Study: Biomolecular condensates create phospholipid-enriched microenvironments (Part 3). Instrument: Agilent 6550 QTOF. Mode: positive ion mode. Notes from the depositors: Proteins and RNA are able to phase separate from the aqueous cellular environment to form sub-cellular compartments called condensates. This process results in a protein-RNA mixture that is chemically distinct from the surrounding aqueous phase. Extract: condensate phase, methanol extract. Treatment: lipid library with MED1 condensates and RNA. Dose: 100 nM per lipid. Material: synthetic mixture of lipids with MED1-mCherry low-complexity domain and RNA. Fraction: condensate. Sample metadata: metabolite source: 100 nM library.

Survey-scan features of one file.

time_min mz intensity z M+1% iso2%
25.54 427.279 1.3e4 - - -
25.54 287.233 8.0e3 - - -
25.54 64.015 5.3e3 - - -
25.54 263.101 4.5e3 - - -
25.54 359.043 4.2e3 - - -
25.54 151.073 2.5e3 - - -
25.55 372.256 7.1e3 - - -
25.55 242.217 3.3e3 - - -
25.55 219.207 2.5e3 - - -
25.55 359.220 2.5e3 - - -
25.55 175.077 2.1e3 - - -
25.57 285.211 9.4e3 - - -
25.57 629.151 7.7e3 - - -
25.57 273.182 5.4e3 - - -
25.57 316.152 4.6e3 - - -
25.57 716.492 3.0e3 - - -
25.57 651.133 2.8e3 - - -
25.58 286.273 2.5e3 - - -
25.58 373.058 2.3e3 - - -
25.58 354.306 2.2e3 - - -
25.60 157.086 4.5e3 - - -
25.60 304.203 1.9e3 - - -
25.62 241.178 4.1e3 - - -
25.62 115.079 3.8e3 - - -
25.62 357.241 2.9e3 - - -
25.62 333.288 2.3e3 - - -
25.62 206.089 2.2e3 - - -
25.63 415.244 4.4e3 - - -
25.63 337.310 2.3e3 - - -
25.65 371.201 5.6e3 - - -
25.65 229.149 2.6e3 - - -
25.65 271.167 2.6e3 - - -
25.65 218.142 2.3e3 - - -
25.67 643.167 6.5e3 - - -
25.67 667.108 3.9e3 - - -
25.67 201.149 2.9e3 - - -
25.67 343.293 2.7e3 - - -
25.67 135.115 2.1e3 - - -
25.68 313.247 5.1e3 - - -
25.68 681.123 3.7e3 - - -
25.68 192.108 3.7e3 - - -
25.68 127.111 2.8e3 - - -
25.68 165.125 2.2e3 - - -
25.70 207.136 4.7e3 - - -
25.70 375.017 3.3e3 - - -
25.70 324.272 2.8e3 - - -
25.70 344.013 2.6e3 - - -
25.70 389.033 2.3e3 - - -
25.72 410.998 2.5e3 - - -
25.72 317.247 2.4e3 - - -
25.72 133.098 2.3e3 - - -
25.72 363.254 2.1e3 - - -
25.72 391.284 2.0e3 - - -
25.73 462.361 5.9e3 - - -
25.73 309.283 5.6e3 - - -
25.73 357.202 4.4e3 - - -
25.73 350.164 4.0e3 - - -
25.73 286.236 3.3e3 - - -
25.73 357.239 3.3e3 - - -
25.73 317.206 3.2e3 - - -
25.73 673.156 2.7e3 - - -
25.73 146.080 2.6e3 - - -
25.75 367.051 1.0e4 - - -
25.75 385.130 5.7e3 - - -
25.75 178.091 2.2e3 - - -
25.77 173.089 9.8e3 - - -
25.77 171.101 9.6e3 - - -
25.77 349.305 6.8e3 - - -
25.77 271.200 5.2e3 - - -
25.77 205.118 3.7e3 - - -
25.77 317.281 2.4e3 - - -
25.77 231.098 2.2e3 - - -
25.77 254.176 2.1e3 - - -
25.78 379.182 3.8e4 1 20 -
25.78 117.112 1.3e4 - - -
25.78 353.035 1.2e4 - - -
25.78 352.158 8.9e3 - - -
25.78 195.172 6.1e3 - - -
25.78 177.127 5.7e3 - - -
25.78 250.112 4.4e3 - - -
25.78 299.229 4.0e3 - - -
25.78 215.094 3.7e3 - - -
25.78 158.154 2.8e3 - - -
25.78 180.109 2.8e3 - - -
25.78 102.055 2.2e3 - - -
25.78 222.192 2.1e3 - - -
25.80 187.071 1.5e4 - - -
25.80 367.256 1.5e4 - - -
25.80 285.171 1.1e4 - - -
25.80 149.128 9.4e3 - - -
25.80 297.224 6.6e3 - - -
25.80 363.320 6.0e3 - - -
25.80 715.489 5.7e3 - - -
25.80 683.083 5.4e3 - - -
25.80 697.098 5.0e3 - - -
25.80 397.268 4.5e3 - - -
25.80 747.478 3.7e3 - - -
25.82 381.238 2.0e4 1 31 -
25.82 337.211 1.6e4 - - -
25.82 201.086 1.4e4 - - -
25.82 401.209 5.5e3 - - -
25.82 88.075 5.3e3 - - -
25.82 425.299 4.2e3 - - -
25.82 341.277 3.7e3 - - -
25.82 327.297 2.9e3 - - -
25.82 451.316 2.8e3 - - -
25.83 343.222 4.8e4 1 22 -
25.83 184.144 4.0e4 - - -
25.83 198.159 3.0e4 - - -
25.83 206.140 2.2e4 - - -
25.83 461.357 1.9e4 - - -
25.83 143.116 1.3e4 - - -
25.83 129.101 1.3e4 - - -
25.83 147.113 1.2e4 - - -
25.83 225.052 1.0e4 - - -
25.83 411.285 7.6e3 - - -
25.83 242.284 6.5e3 - - -
25.83 699.057 6.2e3 - - -
25.83 130.096 6.0e3 - - -
25.83 119.118 5.7e3 - - -
25.83 196.143 5.3e3 - - -
25.83 713.073 5.2e3 - - -
25.83 273.048 4.7e3 - - -
25.83 129.062 4.1e3 - - -
25.83 167.142 4.0e3 - - -
25.83 42.032 3.2e3 - - -
25.85 349.141 4.2e4 1 19 -
25.85 331.130 4.1e4 1 20 -
25.85 88.111 3.9e4 - - -
25.85 178.122 3.2e4 - - -
25.85 192.138 3.0e4 - - -
25.85 116.143 2.9e4 - - -
25.85 369.009 2.8e4 - - -
25.85 176.139 2.6e4 - - -
25.85 130.158 2.5e4 - - -
25.85 124.111 2.5e4 - - -
25.85 509.431 2.4e4 1 28 -
25.85 383.025 2.1e4 - - -
25.85 263.105 2.0e4 - - -
25.85 128.118 1.8e4 - - -
25.85 38.961 1.6e4 - - -
25.85 122.096 1.6e4 - - -
25.85 139.121 1.5e4 - - -
25.85 138.127 1.4e4 - - -
25.85 125.107 1.4e4 - - -
25.85 395.337 1.2e4 - - -
25.85 142.132 1.2e4 - - -
25.85 156.077 1.1e4 - - -
25.85 136.940 1.1e4 - - -
25.85 97.074 8.5e3 - - -
25.85 109.074 8.0e3 - - -
25.85 255.179 7.8e3 - - -
25.85 406.966 7.7e3 - - -
25.85 289.193 7.3e3 - - -
25.85 261.159 6.6e3 - - -
25.85 383.964 6.1e3 - - -
25.85 128.081 5.7e3 - - -
25.85 327.261 5.4e3 - - -
25.85 371.010 4.9e3 - - -
25.85 150.128 4.4e3 - - -
25.85 101.106 4.3e3 - - -
25.85 347.296 3.9e3 - - -
25.87 330.226 4.5e4 - - -
25.87 74.095 3.3e4 - - -
25.87 350.268 2.0e4 - - -
25.87 354.262 1.9e4 - - -
25.87 366.263 1.8e4 - - -
25.87 398.289 1.7e4 - - -
25.87 110.096 1.6e4 - - -
25.87 298.236 1.4e4 - - -
25.87 368.242 1.4e4 - - -
25.87 113.106 1.3e4 - - -
25.87 661.101 1.3e4 - - -
25.87 675.116 9.8e3 - - -
25.87 410.289 9.1e3 - - -
25.87 296.295 9.0e3 - - -
25.87 60.079 7.1e3 - - -
25.87 395.256 5.7e3 - - -
25.87 355.293 4.8e3 - - -
25.87 173.116 3.6e3 - - -
25.88 177.086 2.4e4 - - -
25.88 324.217 2.0e4 - - -
25.88 659.140 9.4e3 - - -
25.88 923.013 5.0e3 - - -
25.88 341.242 4.6e3 - - -
25.90 645.125 1.3e4 - - -
25.90 281.207 9.0e3 - - -
25.90 274.200 8.9e3 - - -
25.90 207.099 6.7e3 - - -
25.91 162.094 3.3e4 - - -
25.91 297.217 8.3e3 - - -
25.93 249.216 4.3e4 - - -
25.93 330.222 1.3e4 - - -
25.93 317.052 9.8e3 - - -
25.93 322.290 8.3e3 - - -
25.93 217.153 8.3e3 - - -
25.93 169.116 7.4e3 - - -
25.93 263.161 6.1e3 - - -
25.95 346.009 4.4e4 - - -
25.96 153.086 2.0e4 - - -
25.96 111.076 9.1e3 - - -
25.96 207.133 9.0e3 - - -
25.96 337.207 7.6e3 - - -
25.96 280.253 7.1e3 - - -
25.96 153.122 7.0e3 - - -
25.96 167.138 6.8e3 - - -
25.98 141.086 3.6e4 - - -
25.98 255.222 3.0e4 - - -
25.98 331.095 2.6e4 - - -
25.98 269.242 2.0e4 - - -
25.98 314.091 1.6e4 - - -
25.98 181.154 1.2e4 - - -
25.98 298.198 8.6e3 - - -
26.00 238.226 4.4e4 1 20 -
26.00 279.192 4.3e4 - - -
26.00 295.104 3.4e4 - - -
26.00 265.252 3.3e4 - - -
26.00 219.174 3.1e4 - - -
26.00 299.162 2.8e4 - - -
26.00 285.171 2.7e4 - - -
26.00 220.143 2.5e4 - - -
26.00 323.186 2.4e4 - - -
26.00 344.115 2.1e4 - - -
26.00 341.199 2.1e4 - - -
26.00 171.139 1.9e4 - - -
26.00 214.091 1.9e4 - - -
26.00 267.195 1.8e4 - - -
26.00 287.236 1.5e4 - - -
26.00 280.164 1.4e4 - - -
26.00 256.191 1.2e4 - - -
26.00 211.133 1.2e4 - - -
26.00 268.229 1.2e4 - - -
26.00 253.247 1.0e4 - - -
26.00 344.208 1.0e4 - - -
26.00 163.112 9.7e3 - - -
26.00 232.155 9.5e3 - - -
26.00 281.250 9.4e3 - - -
26.00 313.145 9.3e3 - - -
26.00 335.148 8.2e3 - - -
26.00 268.163 7.8e3 - - -
26.00 233.116 7.8e3 - - -
26.00 347.013 7.4e3 - - -
26.01 115.034 4.8e4 - - -
26.01 346.005 4.6e4 - - -
26.01 296.213 3.9e4 - - -
26.01 299.157 2.9e4 1 24 -
26.01 342.222 2.8e4 - - -
26.01 347.177 2.6e4 - - -
26.01 341.193 2.3e4 - - -
26.01 259.192 1.9e4 - - -
26.01 193.117 1.6e4 - - -
26.01 358.218 1.5e4 - - -
26.01 281.169 1.5e4 - - -
26.01 271.202 1.2e4 - - -
26.01 249.142 1.2e4 - - -
26.01 217.116 1.1e4 - - -
26.01 253.241 1.0e4 - - -
26.01 170.084 9.4e3 - - -
26.01 105.029 8.0e3 - - -
26.03 255.124 4.4e4 - - -
26.03 141.092 3.3e4 - - -
26.03 174.077 3.2e4 - - -
26.03 195.103 3.1e4 - - -
26.03 328.213 2.9e4 - - -
26.03 316.083 2.7e4 - - -
26.03 137.060 2.7e4 - - -
26.03 282.279 2.5e4 - - -
26.03 347.183 2.5e4 - - -
26.03 291.266 2.4e4 - - -
26.03 239.128 2.3e4 - - -
26.03 247.131 2.3e4 - - -
26.03 333.168 2.3e4 - - -
26.03 213.149 2.2e4 - - -
26.03 255.159 2.1e4 - - -
26.03 197.082 2.0e4 - - -
26.03 95.086 1.8e4 - - -
26.03 127.076 1.7e4 - - -
26.03 193.123 1.7e4 - - -
26.03 247.227 1.5e4 - - -
26.03 242.175 1.4e4 - - -
26.03 132.067 1.4e4 - - -
26.03 253.216 1.3e4 - - -
26.03 201.088 1.3e4 - - -
26.03 247.206 1.3e4 - - -
26.03 275.165 1.2e4 - - -
26.03 217.122 1.2e4 - - -
26.03 122.097 1.0e4 - - -
26.03 247.095 9.7e3 - - -
26.03 170.090 9.6e3 - - -
26.03 99.045 9.6e3 - - -
26.03 143.107 9.4e3 - - -
26.03 331.189 9.1e3 - - -
26.03 247.168 9.1e3 - - -
26.03 177.057 8.8e3 - - -
26.03 137.097 8.5e3 - - -
26.03 133.051 7.7e3 - - -
26.03 305.268 7.3e3 - - -
26.05 263.237 4.7e4 - - -
26.05 249.186 4.1e4 - - -
26.05 155.071 3.2e4 - - -
26.05 177.089 3.2e4 - - -
26.05 107.049 3.2e4 - - -
26.05 199.170 2.1e4 - - -
26.05 187.097 2.0e4 - - -
26.05 259.200 2.0e4 - - -
26.05 195.138 1.8e4 - - -
26.05 179.071 1.7e4 - - -
26.05 239.200 1.6e4 - - -
26.05 314.097 1.5e4 - - -
26.05 155.107 1.5e4 - - -
26.05 210.122 1.4e4 - - -
26.05 253.178 1.4e4 - - -
26.05 211.170 1.3e4 - - -
26.05 265.215 1.3e4 - - -
26.05 167.107 1.2e4 - - -
26.05 249.147 1.1e4 - - -
26.05 279.230 1.1e4 - - -
26.05 121.052 1.0e4 - - -
26.05 121.064 1.0e4 - - -
26.05 199.097 9.8e3 - - -
26.05 243.168 9.8e3 - - -
26.05 197.119 9.3e3 - - -
26.05 102.091 9.3e3 - - -
26.05 215.164 9.2e3 - - -
26.05 111.081 9.1e3 - - -
26.05 250.114 8.9e3 - - -
26.05 250.225 8.4e3 - - -
26.05 280.258 7.9e3 - - -
26.05 207.139 7.9e3 - - -
26.05 638.098 7.7e3 - - -
26.05 280.197 7.6e3 - - -
26.05 183.139 7.5e3 - - -
26.06 279.186 4.2e4 - - -
26.06 219.170 3.1e4 - - -
26.06 316.078 3.0e4 - - -
26.06 203.135 2.4e4 - - -
26.06 205.081 2.4e4 - - -
26.06 205.154 2.3e4 - - -
26.06 227.124 1.4e4 - - -
26.06 254.142 1.3e4 - - -
26.06 629.151 1.2e4 - - -
26.06 232.150 1.1e4 - - -
26.06 211.200 1.1e4 - - -
26.06 210.151 8.8e3 - - -
26.06 181.080 8.3e3 - - -
26.06 266.251 7.0e3 - - -
26.08 340.214 1.2e4 - - -
26.10 267.118 4.4e4 - - -
26.10 313.188 2.8e4 - - -
26.10 282.274 2.5e4 - - -
26.10 181.045 2.4e4 - - -
26.10 247.125 2.4e4 - - -
26.10 273.215 1.8e4 - - -
26.10 195.132 1.8e4 - - -
26.10 195.169 1.5e4 - - -
26.10 229.082 1.4e4 - - -
26.10 265.209 1.2e4 - - -
26.10 279.224 1.2e4 - - -
26.10 179.138 1.2e4 - - -
26.10 261.179 1.1e4 - - -
26.10 281.205 1.1e4 - - -
26.10 250.107 1.0e4 - - -
26.10 229.174 1.0e4 - - -
26.10 167.066 9.2e3 - - -
26.11 249.180 4.1e4 - - -
26.11 183.096 2.3e4 - - -
26.11 420.332 2.2e4 - - -
26.11 187.067 1.5e4 - - -
26.11 181.117 1.5e4 - - -
26.11 292.194 1.4e4 - - -
26.11 173.084 1.3e4 - - -
26.11 211.127 1.2e4 - - -
26.11 167.102 1.2e4 - - -
26.11 163.106 1.2e4 - - -
26.11 111.076 1.1e4 - - -
26.11 250.219 7.7e3 - - -
26.11 166.089 7.6e3 - - -
26.13 327.203 3.3e4 - - -
26.13 328.207 3.1e4 - - -
26.13 279.263 1.7e4 - - -
26.13 275.251 1.2e4 - - -
26.13 177.122 1.2e4 - - -
26.13 281.244 1.2e4 - - -
26.13 327.073 9.6e3 - - -
26.13 270.138 8.5e3 - - -
26.13 143.075 7.9e3 - - -
26.15 163.034 3.4e4 - - -
26.15 213.107 1.6e4 - - -
26.15 245.184 1.4e4 - - -
26.15 242.170 1.4e4 - - -
26.15 283.261 1.3e4 - - -
26.15 275.160 1.2e4 - - -
26.15 231.168 8.4e3 - - -
26.15 119.082 7.7e3 - - -
26.18 155.065 3.3e4 - - -
26.18 137.055 2.7e4 - - -
26.18 323.180 2.6e4 - - -
26.18 227.195 2.6e4 - - -
26.18 303.195 2.0e4 - - -
26.18 201.082 1.4e4 - - -
